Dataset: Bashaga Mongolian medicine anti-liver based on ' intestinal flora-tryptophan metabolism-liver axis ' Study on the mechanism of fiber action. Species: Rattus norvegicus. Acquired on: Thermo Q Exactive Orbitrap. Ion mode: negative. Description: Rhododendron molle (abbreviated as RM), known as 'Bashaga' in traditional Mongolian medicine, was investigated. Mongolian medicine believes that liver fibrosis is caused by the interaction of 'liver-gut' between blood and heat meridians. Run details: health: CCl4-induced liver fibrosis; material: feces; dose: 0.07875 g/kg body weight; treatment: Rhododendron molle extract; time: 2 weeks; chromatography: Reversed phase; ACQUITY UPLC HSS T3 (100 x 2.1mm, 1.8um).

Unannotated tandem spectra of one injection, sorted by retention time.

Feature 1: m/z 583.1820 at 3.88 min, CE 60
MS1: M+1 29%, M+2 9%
MZ, Relative
61.9869, 100.00
96.9586, 41.02
79.9558, 33.11
227.0702, 17.35
149.0596, 15.54
135.0437, 14.77
213.0564, 10.85
267.7898, 10.57
91.8918, 9.11
229.9572, 9.03
174.1866, 8.98
80.9639, 8.80
89.0272, 8.75
140.8297, 8.56

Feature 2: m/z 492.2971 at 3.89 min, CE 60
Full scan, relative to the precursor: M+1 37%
MZ, Relative
119.0490, 100.00
134.0598, 27.22
61.9868, 20.63
78.9576, 6.04
201.1582, 4.28
93.0333, 4.25
199.1931, 4.05
250.0607, 3.96
206.7859, 3.89
131.0723, 3.74
199.7991, 3.74
307.1442, 3.72
305.7395, 3.66
266.3213, 3.49

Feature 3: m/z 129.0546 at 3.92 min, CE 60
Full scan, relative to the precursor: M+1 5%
MZ, Relative
92.3402, 100.00
61.9868, 60.01
68.5288, 49.17
119.7448, 48.49
65.8134, 45.48
119.5931, 42.99
78.3587, 37.96

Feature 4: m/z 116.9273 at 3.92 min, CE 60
MZ, Relative
99.9245, 100.00
116.9273, 16.38
100.9244, 6.34

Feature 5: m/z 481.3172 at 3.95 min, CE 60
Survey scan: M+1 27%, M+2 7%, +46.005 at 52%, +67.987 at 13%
MZ, Relative
61.9869, 100.00
78.9576, 25.32
79.9559, 24.17
57.0330, 11.61
80.9637, 9.21
96.9591, 7.37
398.4088, 6.84
427.1080, 6.60
440.2262, 6.20
448.7205, 6.14

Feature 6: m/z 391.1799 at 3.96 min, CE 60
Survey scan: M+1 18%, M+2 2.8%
MZ, Relative
79.9560, 100.00
80.9637, 76.61
61.9869, 22.36
322.6696, 4.10
59.0122, 3.66
375.2503, 3.60
96.9586, 3.52
97.9792, 3.43
123.0067, 3.42
146.9263, 3.23
51.9201, 2.83

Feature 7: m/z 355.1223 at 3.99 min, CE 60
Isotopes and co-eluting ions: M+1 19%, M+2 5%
MZ, Relative
79.9559, 100.00
80.9636, 5.06

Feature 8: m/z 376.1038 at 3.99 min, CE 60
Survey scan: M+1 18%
MZ, Relative
61.9870, 100.00
79.9558, 2.99

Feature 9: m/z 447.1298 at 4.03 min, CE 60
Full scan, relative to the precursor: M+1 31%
MZ, Relative
96.9587, 100.00
79.9558, 40.99
150.0307, 35.91
61.9868, 15.31
137.0231, 13.09
59.0124, 9.91
102.1224, 9.31
85.0642, 9.14
202.9922, 9.06
80.9638, 8.44

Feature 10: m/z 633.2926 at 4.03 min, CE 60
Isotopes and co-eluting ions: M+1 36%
MZ, Relative
61.9868, 100.00
222.0806, 20.70
440.7151, 15.44
80.9638, 14.64

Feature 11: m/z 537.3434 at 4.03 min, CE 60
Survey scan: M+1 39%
MZ, Relative
61.9868, 100.00
79.9557, 47.02
521.1645, 26.81
441.5102, 24.67
333.7035, 22.56
80.9637, 21.91
147.9175, 19.42

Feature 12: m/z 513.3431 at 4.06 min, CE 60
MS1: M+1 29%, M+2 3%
MZ, Relative
61.9869, 100.00
79.9560, 80.18
96.9588, 40.55
80.9635, 18.75
145.0446, 10.01
120.1304, 9.31
57.0363, 8.73

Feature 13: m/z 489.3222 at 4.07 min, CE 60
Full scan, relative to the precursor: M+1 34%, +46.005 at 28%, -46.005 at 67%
MZ, Relative
96.9586, 100.00
79.9556, 83.06
83.0488, 42.09
61.9869, 33.50
80.9639, 31.79
484.9276, 25.71
208.2631, 25.61
468.5090, 25.61
135.8440, 24.29
311.9149, 23.77
249.1919, 22.79
88.8809, 21.69

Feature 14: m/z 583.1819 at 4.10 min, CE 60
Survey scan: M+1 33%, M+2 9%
MZ, Relative
61.9870, 100.00
96.9588, 63.87
79.9557, 39.92
135.0437, 20.84
59.0123, 14.84
251.0707, 14.77
80.9635, 14.50
121.0287, 12.90
147.0442, 12.32
566.1809, 12.02
91.9099, 11.41
116.9190, 10.37
550.4235, 9.61
208.9449, 9.50
95.9509, 9.36

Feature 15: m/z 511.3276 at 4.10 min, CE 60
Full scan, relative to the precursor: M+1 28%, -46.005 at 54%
MZ, Relative
79.9558, 100.00
61.9868, 83.64
96.9585, 27.32
293.7578, 26.25
80.9637, 26.05
455.1636, 21.23
95.9539, 20.92
53.0779, 19.71
68.0788, 17.14
60.0004, 16.75

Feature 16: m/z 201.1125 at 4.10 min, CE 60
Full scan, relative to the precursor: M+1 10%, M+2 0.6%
MZ, Relative
61.9869, 100.00
139.1117, 17.10
57.0333, 5.06
88.9030, 4.34

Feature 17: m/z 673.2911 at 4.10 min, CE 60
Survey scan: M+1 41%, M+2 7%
MZ, Relative
80.9638, 100.00
79.9560, 41.65
93.9716, 5.43
61.9869, 5.25
615.5449, 3.72
337.7488, 3.25

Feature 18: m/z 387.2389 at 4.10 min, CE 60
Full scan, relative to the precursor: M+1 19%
MZ, Relative
79.9558, 100.00
80.9638, 41.43
96.9585, 32.86
269.9987, 22.78
105.9314, 19.31
59.0121, 19.02

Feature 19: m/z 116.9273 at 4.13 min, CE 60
MZ, Relative
99.9244, 100.00
116.9274, 16.69
100.9247, 9.22

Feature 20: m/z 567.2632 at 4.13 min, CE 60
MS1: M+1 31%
MZ, Relative
96.9587, 100.00
79.9558, 44.07
61.9869, 25.88
80.9636, 12.15
95.9507, 11.44
521.1420, 3.47
363.3682, 3.47
98.0269, 2.99
322.9095, 2.93

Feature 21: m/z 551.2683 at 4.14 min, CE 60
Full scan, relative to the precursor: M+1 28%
MZ, Relative
79.9559, 100.00
96.9586, 88.38
151.0054, 20.83
61.9869, 15.50
80.9637, 6.30
521.2176, 6.05
95.9507, 5.63
363.3840, 3.35
58.0650, 3.31
312.2819, 3.01

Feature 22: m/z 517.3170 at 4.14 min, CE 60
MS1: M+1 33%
MZ, Relative
96.9586, 100.00
61.9868, 58.11
79.9557, 37.21
367.9579, 17.59
80.9636, 17.47
361.0254, 17.37
218.8945, 17.29
484.6660, 16.53
303.3710, 15.69
143.9229, 14.79
63.9014, 13.68

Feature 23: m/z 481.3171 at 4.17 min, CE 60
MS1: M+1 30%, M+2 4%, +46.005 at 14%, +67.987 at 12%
MZ, Relative
61.9869, 100.00
79.9558, 71.63
78.9576, 27.49
80.9635, 22.06
456.9590, 16.89
57.0331, 16.05
132.1711, 16.04
69.0328, 15.83
71.0126, 14.14

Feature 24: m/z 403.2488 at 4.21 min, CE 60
MZ, Relative
61.9869, 100.00
79.9557, 20.65
80.9635, 15.56
59.0123, 12.89
202.0318, 11.66
96.9580, 11.53
203.9900, 11.23
57.0333, 10.29
200.9743, 8.79

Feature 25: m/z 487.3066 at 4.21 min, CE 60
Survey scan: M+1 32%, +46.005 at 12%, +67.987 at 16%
MZ, Relative
96.9588, 100.00
61.9868, 67.43
79.9559, 21.30
80.9637, 9.54
104.1419, 9.14

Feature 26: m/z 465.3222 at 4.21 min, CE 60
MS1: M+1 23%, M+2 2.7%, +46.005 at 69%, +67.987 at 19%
MZ, Relative
61.9870, 100.00
79.9557, 52.15
96.9588, 45.07
413.0077, 13.66
128.9755, 13.54
81.9587, 11.22

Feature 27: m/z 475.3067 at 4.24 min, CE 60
MZ, Relative
61.9869, 100.00
96.9584, 68.85
79.9564, 57.57
243.7661, 54.39
67.0694, 45.70
106.9593, 43.85
67.0654, 41.58

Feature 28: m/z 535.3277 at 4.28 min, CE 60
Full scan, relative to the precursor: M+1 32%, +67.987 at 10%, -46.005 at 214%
MZ, Relative
61.9869, 100.00
100.0917, 26.39
175.9920, 25.71
270.3141, 21.50
79.9915, 20.58

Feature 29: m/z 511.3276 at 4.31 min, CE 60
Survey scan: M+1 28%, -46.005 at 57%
MZ, Relative
80.9636, 100.00
61.9868, 98.78
79.9561, 70.51
96.9586, 35.11
349.7362, 25.85
434.7218, 24.07
274.1646, 22.49

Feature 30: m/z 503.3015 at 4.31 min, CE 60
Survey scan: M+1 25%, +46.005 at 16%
MZ, Relative
96.9586, 100.00
61.9869, 34.47
354.1794, 17.71
225.2522, 17.63
275.1624, 17.37
356.6531, 16.43
142.8208, 16.33
186.0970, 15.92

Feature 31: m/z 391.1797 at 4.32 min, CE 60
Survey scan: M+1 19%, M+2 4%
MZ, Relative
80.9638, 100.00
79.9559, 38.06
63.9610, 3.80
315.1555, 3.33
56.9006, 3.11
71.9766, 2.82

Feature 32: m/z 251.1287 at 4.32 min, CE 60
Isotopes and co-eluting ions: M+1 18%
MZ, Relative
134.5639, 100.00
128.3931, 93.99
92.3445, 93.12
75.3669, 92.09
184.1743, 87.84
80.3000, 84.86
89.1277, 84.08
111.1846, 82.52
61.9444, 81.45
53.2366, 67.53

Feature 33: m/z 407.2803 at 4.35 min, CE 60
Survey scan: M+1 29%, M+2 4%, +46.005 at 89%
MZ, Relative
80.9638, 100.00
59.0125, 88.62
79.9558, 55.71
407.2788, 38.31
96.9586, 20.92
61.9869, 18.02
96.9961, 8.45
78.9156, 8.00

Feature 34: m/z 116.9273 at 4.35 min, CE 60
MZ, Relative
99.9244, 100.00
116.9275, 11.25
100.9245, 6.52
92.3398, 2.62
92.3449, 2.20

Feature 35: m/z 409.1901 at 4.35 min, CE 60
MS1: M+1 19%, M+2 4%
MZ, Relative
80.9637, 100.00
79.9558, 37.67
96.9587, 33.86
61.9868, 2.29

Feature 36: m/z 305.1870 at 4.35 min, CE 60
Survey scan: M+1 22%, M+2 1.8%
MZ, Relative
59.0124, 100.00
79.9558, 17.02
267.9496, 11.03
185.0027, 9.90
72.9328, 9.13
89.8873, 9.11
61.8847, 8.31
51.9418, 7.90

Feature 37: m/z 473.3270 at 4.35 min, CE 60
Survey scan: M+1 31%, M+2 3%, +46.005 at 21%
MZ, Relative
96.9588, 100.00
61.9868, 21.56
130.9219, 19.87
365.0047, 19.82
371.8405, 18.48
202.7590, 13.87

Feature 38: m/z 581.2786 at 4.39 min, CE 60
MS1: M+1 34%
MZ, Relative
96.9587, 100.00
61.9868, 77.64
487.5338, 16.71
139.9783, 15.93
379.9866, 15.30
441.8235, 15.25
51.9302, 13.90

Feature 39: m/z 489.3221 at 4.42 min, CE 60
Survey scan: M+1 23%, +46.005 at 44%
MZ, Relative
61.9869, 100.00
414.3505, 28.03
398.7713, 26.15
172.9783, 26.12
147.8765, 23.47

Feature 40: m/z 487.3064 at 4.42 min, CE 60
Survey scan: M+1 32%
MZ, Relative
96.9588, 100.00
61.9868, 34.30
79.9554, 24.13
80.9636, 16.78
253.9173, 15.15
448.0911, 14.99
121.8804, 14.59
195.9013, 13.68
154.0220, 13.11
218.2597, 12.83

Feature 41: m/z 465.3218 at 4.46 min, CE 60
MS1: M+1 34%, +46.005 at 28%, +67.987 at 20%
MZ, Relative
78.9575, 100.00
96.9586, 82.42
61.9869, 28.27
207.9012, 21.07
282.7882, 19.30
79.9560, 18.62
124.9151, 16.44
95.9589, 16.21
81.8674, 16.16
62.9733, 15.76
110.9259, 15.70
54.9770, 14.83

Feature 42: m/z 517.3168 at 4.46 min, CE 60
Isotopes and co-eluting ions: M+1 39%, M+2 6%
MZ, Relative
96.9586, 100.00
61.9868, 92.97
121.0282, 81.59
104.1176, 21.34
238.8137, 19.90
134.8950, 19.81
304.0389, 18.69
169.0755, 18.57
57.0331, 17.08

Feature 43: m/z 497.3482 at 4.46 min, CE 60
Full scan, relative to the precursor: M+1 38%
MZ, Relative
79.9560, 100.00
61.9868, 90.77
413.9496, 29.61
96.9591, 29.25
106.9885, 25.54
139.8520, 25.07
440.4220, 24.55
282.9884, 23.65
262.3075, 22.72
170.8322, 21.42
117.9250, 20.90
356.3600, 20.81
78.9111, 20.67
85.0986, 19.52
58.0426, 19.40
69.9756, 18.43

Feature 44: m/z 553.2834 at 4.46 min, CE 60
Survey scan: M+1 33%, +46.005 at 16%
MZ, Relative
96.9587, 100.00
79.9558, 61.62
61.9868, 52.64
95.9508, 12.77
537.8367, 8.28

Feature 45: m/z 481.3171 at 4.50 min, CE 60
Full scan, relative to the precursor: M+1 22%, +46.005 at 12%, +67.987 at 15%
MZ, Relative
61.9869, 100.00
78.9576, 80.22
416.1321, 49.32
79.9558, 48.05
143.0213, 47.51
57.9700, 43.36

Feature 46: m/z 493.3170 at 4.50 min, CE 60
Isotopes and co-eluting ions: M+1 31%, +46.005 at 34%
MZ, Relative
78.9576, 100.00
61.9867, 40.65
79.9558, 12.63
116.8445, 8.97
238.1904, 8.38
135.0750, 8.35
72.0497, 8.04
58.9840, 7.52

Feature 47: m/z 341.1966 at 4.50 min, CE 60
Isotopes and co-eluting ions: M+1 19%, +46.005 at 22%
MZ, Relative
92.3447, 100.00
223.2539, 62.50
298.2551, 59.72
80.4678, 58.45
92.3398, 56.35
58.7376, 51.27
200.3030, 50.88
57.2098, 49.00
69.8953, 48.54
60.7699, 47.90
54.7150, 42.46

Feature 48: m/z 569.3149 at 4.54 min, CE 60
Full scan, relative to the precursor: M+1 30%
MZ, Relative
96.9587, 100.00
79.9562, 24.62
61.9869, 13.07
95.9508, 6.55
495.0437, 4.32
80.9637, 4.24
521.1398, 3.99
293.8154, 3.74
140.0539, 3.55
452.2216, 3.54
154.1349, 3.44
322.9797, 3.12
304.8908, 3.11

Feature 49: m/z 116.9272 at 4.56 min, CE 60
MZ, Relative
99.9244, 100.00
116.9274, 13.15
100.9245, 7.97

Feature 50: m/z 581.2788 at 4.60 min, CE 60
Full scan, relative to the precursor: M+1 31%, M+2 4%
MZ, Relative
96.9587, 100.00
79.9559, 31.96
95.9509, 15.45
61.9869, 10.33
80.9636, 7.95
581.2774, 3.34
519.2761, 2.24
58.0045, 2.21
59.0124, 2.17

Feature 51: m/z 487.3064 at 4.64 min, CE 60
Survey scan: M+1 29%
MZ, Relative
96.9587, 100.00
487.3043, 57.13
57.0331, 39.53
58.0045, 18.12
71.0487, 15.26
80.9637, 12.38
99.0435, 11.27
60.9915, 10.61
89.8997, 10.08
81.8724, 9.35
53.9865, 8.37
58.9449, 7.72

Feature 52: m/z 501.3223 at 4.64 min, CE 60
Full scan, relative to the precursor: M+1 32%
MZ, Relative
501.3208, 100.00
60.9914, 35.62
57.0330, 28.59
83.0488, 28.30
126.8672, 27.98
72.9832, 25.27

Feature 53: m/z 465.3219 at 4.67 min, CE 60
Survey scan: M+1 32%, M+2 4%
MZ, Relative
465.3197, 100.00
61.9869, 86.52
96.9587, 47.78
57.0330, 39.45
73.0279, 29.88
69.0330, 29.32
341.0647, 26.44
397.2754, 24.43
83.0487, 21.98
79.9559, 21.83
76.8809, 21.04

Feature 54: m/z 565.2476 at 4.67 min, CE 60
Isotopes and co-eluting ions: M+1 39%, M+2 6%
MZ, Relative
79.9559, 100.00
96.9586, 51.76
95.9508, 31.08
83.0486, 19.74
61.9871, 8.25
80.9639, 5.41
163.0056, 4.93
521.1503, 4.89
345.9807, 4.86
246.2386, 4.72
303.9843, 3.88
143.8853, 3.79

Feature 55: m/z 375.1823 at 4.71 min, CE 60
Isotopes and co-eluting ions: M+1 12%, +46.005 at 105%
MZ, Relative
79.9560, 100.00
80.9635, 16.60
148.9514, 9.78
160.0220, 7.75

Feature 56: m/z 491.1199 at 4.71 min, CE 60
MZ, Relative
61.9868, 100.00
211.8315, 46.12
177.0099, 43.24
104.8664, 41.55
389.7244, 39.65
112.8769, 39.62
256.8618, 37.21

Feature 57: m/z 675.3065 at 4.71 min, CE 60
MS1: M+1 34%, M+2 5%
MZ, Relative
469.8384, 100.00
83.8770, 95.46
372.7042, 89.70
83.0404, 75.20
57.0139, 69.43

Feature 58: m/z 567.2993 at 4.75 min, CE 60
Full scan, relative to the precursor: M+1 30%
MZ, Relative
96.9587, 100.00
79.9559, 62.74
61.9869, 13.79
95.9508, 13.59
83.0490, 4.83
80.9636, 3.31
323.9409, 3.06
65.0508, 2.94
147.9179, 2.94
212.9816, 2.91
160.8407, 2.84

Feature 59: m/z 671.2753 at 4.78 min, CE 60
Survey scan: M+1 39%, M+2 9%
MZ, Relative
80.9637, 100.00
79.9558, 10.30
59.0123, 2.98
64.0901, 2.64
339.7076, 2.62
335.1370, 2.50
189.9521, 2.37
269.1347, 2.28
216.0595, 2.15
211.7780, 2.13

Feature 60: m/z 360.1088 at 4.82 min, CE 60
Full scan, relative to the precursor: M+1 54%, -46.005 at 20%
MZ, Relative
61.9869, 100.00
79.9558, 25.05
92.3397, 6.83
92.3448, 6.60
173.2502, 5.37
126.9034, 4.96
69.5848, 4.77
54.2595, 4.58
67.4986, 4.40
92.1762, 4.33
53.4498, 4.17
54.8212, 3.70

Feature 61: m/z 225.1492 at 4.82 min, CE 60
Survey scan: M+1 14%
MZ, Relative
61.9869, 100.00
126.9038, 38.70
104.9267, 25.78
151.0755, 13.96
87.9238, 13.02
225.1498, 12.47
167.1077, 4.78
103.9193, 4.61
209.1185, 4.05
57.0330, 3.94
97.0646, 3.30
114.0060, 3.22
186.0263, 3.15
90.0811, 3.00
75.9785, 2.54

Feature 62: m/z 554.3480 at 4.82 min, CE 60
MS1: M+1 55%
MZ, Relative
96.9587, 100.00
79.9560, 39.21
61.9869, 17.20
104.9840, 11.07
305.8687, 10.65
222.7872, 8.99
506.7000, 8.83
292.1810, 8.63
53.9723, 7.43
60.0141, 7.28

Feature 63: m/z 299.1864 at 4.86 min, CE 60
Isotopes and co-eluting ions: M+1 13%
MZ, Relative
197.2047, 100.00
105.8954, 98.68
79.9560, 96.78
81.8862, 96.00

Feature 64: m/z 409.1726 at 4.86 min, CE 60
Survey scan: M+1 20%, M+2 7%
MZ, Relative
80.9637, 100.00
96.9587, 64.36
79.9559, 8.63
199.9144, 5.19
133.9214, 4.88
344.4192, 4.66
314.8577, 4.48

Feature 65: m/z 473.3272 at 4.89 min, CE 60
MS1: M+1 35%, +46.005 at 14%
MZ, Relative
96.9588, 100.00
73.0278, 69.53
473.3241, 59.03
382.3025, 45.83
103.9771, 41.24
74.8851, 36.84

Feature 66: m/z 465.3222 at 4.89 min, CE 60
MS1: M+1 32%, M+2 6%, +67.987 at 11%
MZ, Relative
96.9584, 100.00
79.9559, 90.43
330.6618, 53.42
297.0652, 52.44
193.7815, 48.27
136.9066, 43.87
68.9885, 38.48

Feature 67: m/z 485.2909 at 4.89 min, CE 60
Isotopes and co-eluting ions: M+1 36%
MZ, Relative
61.9868, 100.00
83.0484, 87.99
96.9584, 84.47
328.3475, 50.88
79.9558, 48.95
87.8984, 47.85
428.9298, 43.75
407.2749, 40.06
147.9586, 39.92

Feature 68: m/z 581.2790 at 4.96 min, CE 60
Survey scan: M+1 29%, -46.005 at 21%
MZ, Relative
96.9588, 100.00
79.9560, 79.88
61.9868, 52.93
432.2065, 10.22
404.6677, 8.95
549.9191, 8.72
80.9639, 8.60
167.1000, 8.54
213.1914, 8.39
212.9579, 8.32
74.0447, 6.88

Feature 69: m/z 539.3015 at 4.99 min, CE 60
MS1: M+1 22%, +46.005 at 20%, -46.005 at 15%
MZ, Relative
96.9585, 100.00
61.9868, 41.21
79.9559, 33.30
468.2437, 7.34
80.9639, 7.23
178.7846, 7.06
407.7974, 6.81
82.9909, 5.63
372.9966, 5.58
60.9121, 5.29

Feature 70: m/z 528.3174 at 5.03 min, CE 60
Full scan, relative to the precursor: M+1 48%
MZ, Relative
61.9870, 100.00
96.9585, 48.24
79.9557, 12.88
95.9510, 11.30
80.9637, 11.15
104.9589, 10.75
245.1735, 10.00

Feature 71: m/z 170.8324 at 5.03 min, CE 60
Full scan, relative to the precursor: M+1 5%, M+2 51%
MZ, Relative
61.9869, 100.00
124.8903, 43.43
92.3417, 8.58
146.6006, 4.85
116.8130, 4.19
90.5595, 4.16
62.9440, 4.10
58.7173, 3.84
103.3880, 3.80
62.8064, 3.78
60.7744, 3.69

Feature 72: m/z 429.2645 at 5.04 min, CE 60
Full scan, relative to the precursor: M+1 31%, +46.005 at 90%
MZ, Relative
274.1843, 100.00
211.2026, 93.31
109.9869, 93.02
61.9866, 76.51
52.0243, 75.88

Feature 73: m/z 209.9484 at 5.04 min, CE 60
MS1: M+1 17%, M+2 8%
MZ, Relative
61.9869, 100.00
110.9693, 4.65
92.3416, 4.14
165.0460, 4.05
93.8333, 3.89
138.4311, 3.82
63.6044, 3.75
67.7486, 3.72
142.2622, 3.61
63.7731, 3.49
56.7379, 3.45
73.7267, 3.41

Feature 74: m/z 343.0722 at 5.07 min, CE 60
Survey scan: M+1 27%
MZ, Relative
254.0845, 100.00
152.9659, 50.59
61.9868, 45.92
143.0818, 45.21
